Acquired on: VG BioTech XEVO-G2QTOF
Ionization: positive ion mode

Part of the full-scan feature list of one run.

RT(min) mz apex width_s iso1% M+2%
4.81 721.336 2.5e2 3 - -
4.81 626.283 1.4e2 2 - -
4.81 195.134 1.2e2 2 - -
4.82 125.096 2.6e2 6 - -
4.82 299.163 1.9e2 2 - -
4.82 423.289 1.7e2 2 - -
4.82 170.090 2.1e2 4 - -
4.82 191.136 1.5e2 2 - -
4.82 163.041 1.3e2 2 - -
4.83 570.244 2.4e2 3 55 -
4.83 171.990 2.2e2 2 - -
4.83 625.290 2.1e2 3 - -
4.83 158.005 1.5e2 1 - -
4.83 102.034 1.4e2 1 - -
4.83 439.201 2.7e2 2 28 -
4.83 607.267 1.5e2 3 - -
4.83 139.112 1.4e2 2 - -
4.83 141.959 1.1e2 3 - -
4.84 608.280 2.3e2 1 - -
4.84 170.086 1.3e2 1 - -
4.84 130.011 1.1e2 2 - -
4.84 186.957 2.2e2 5 - -
4.84 211.134 1.7e2 1 - -
4.84 154.993 1.4e2 1 - -
4.84 156.966 1.3e2 1 - -
4.84 495.176 1.1e2 2 - -
4.84 252.221 1.1e2 2 - -
4.84 130.966 3.1e2 7 - -
4.84 191.143 2.3e2 4 - -
4.84 610.298 1.4e2 1 - -
4.85 423.294 2.4e2 2 - -
4.85 495.166 1.7e2 2 - -
4.85 457.202 2.4e2 3 - -
4.85 551.223 1.8e2 3 - -
4.85 90.507 1.7e2 1 - -
4.85 569.218 1.2e2 2 - -
4.85 184.982 1.2e2 2 - -
4.86 481.196 1.9e2 3 - -
4.86 439.190 1.3e2 2 - -
4.86 252.215 1.3e2 2 - -
4.87 119.084 2.6e2 3 - -
4.87 504.266 2.3e2 4 - -
4.87 593.301 2.0e2 3 - -
4.87 603.356 1.7e2 3 - -
4.87 441.203 1.2e2 4 - -
4.87 481.214 1.2e2 2 - -
4.89 111.520 2.5e2 2 - -
4.89 405.272 1.6e2 3 - -
4.89 512.133 1.5e2 3 - -
4.90 484.269 2.4e2 5 - -
4.90 194.158 2.0e2 3 - -
4.90 89.506 1.9e2 2 - -
4.90 608.284 1.9e2 3 - -
4.91 608.301 1.1e2 2 - -
4.91 184.986 1.5e2 5 - -
4.94 191.142 3.3e2 2 - -
4.94 505.216 1.1e2 4 - -
4.94 423.289 2.4e2 3 - -
4.94 171.994 1.9e2 4 - -
4.94 199.988 1.7e2 4 - -
4.94 190.957 1.6e2 2 - -
4.94 158.002 1.6e2 2 - -
4.94 677.329 1.2e2 2 - -
4.94 193.119 1.2e2 3 - -
4.94 186.955 2.0e2 6 - -
4.94 547.203 1.5e2 3 - -
4.95 195.137 2.2e2 1 - -
4.95 425.309 1.8e2 3 - -
4.95 636.292 1.7e2 3 - -
4.95 636.305 1.9e2 3 - -
4.95 525.359 1.1e2 2 - -
4.96 188.959 1.2e2 2 - -
4.96 182.983 1.7e2 3 - -
4.96 397.172 1.3e2 3 - -
4.96 186.950 1.2e2 5 - -
4.96 379.168 1.1e2 2 - -
4.97 459.303 2.2e2 2 - -
4.97 425.271 1.9e2 4 - -
4.97 90.505 1.6e2 3 - -
4.98 423.299 3.1e2 3 - -
4.98 423.283 2.8e2 3 - -
4.98 424.290 2.6e2 3 - -
4.98 576.296 2.6e2 4 - -
4.98 387.664 2.5e2 4 - -
4.98 187.059 2.4e2 2 - -
4.98 154.991 1.9e2 4 - -
4.98 607.279 1.6e2 3 - -
4.98 826.414 1.5e2 2 - -
4.98 606.240 1.4e2 3 - -
4.98 608.276 1.2e2 2 - -
4.99 405.273 3.0e2 4 - -
4.99 205.070 2.8e2 3 - -
4.99 551.240 2.7e2 2 - -
4.99 813.353 2.5e2 4 - -
4.99 807.411 1.7e2 3 - -
4.99 576.313 1.7e2 4 - -
4.99 424.298 1.6e2 3 - -
4.99 796.362 1.6e2 3 - -
4.99 157.120 1.4e2 4 - -
4.99 339.147 1.2e2 4 - -
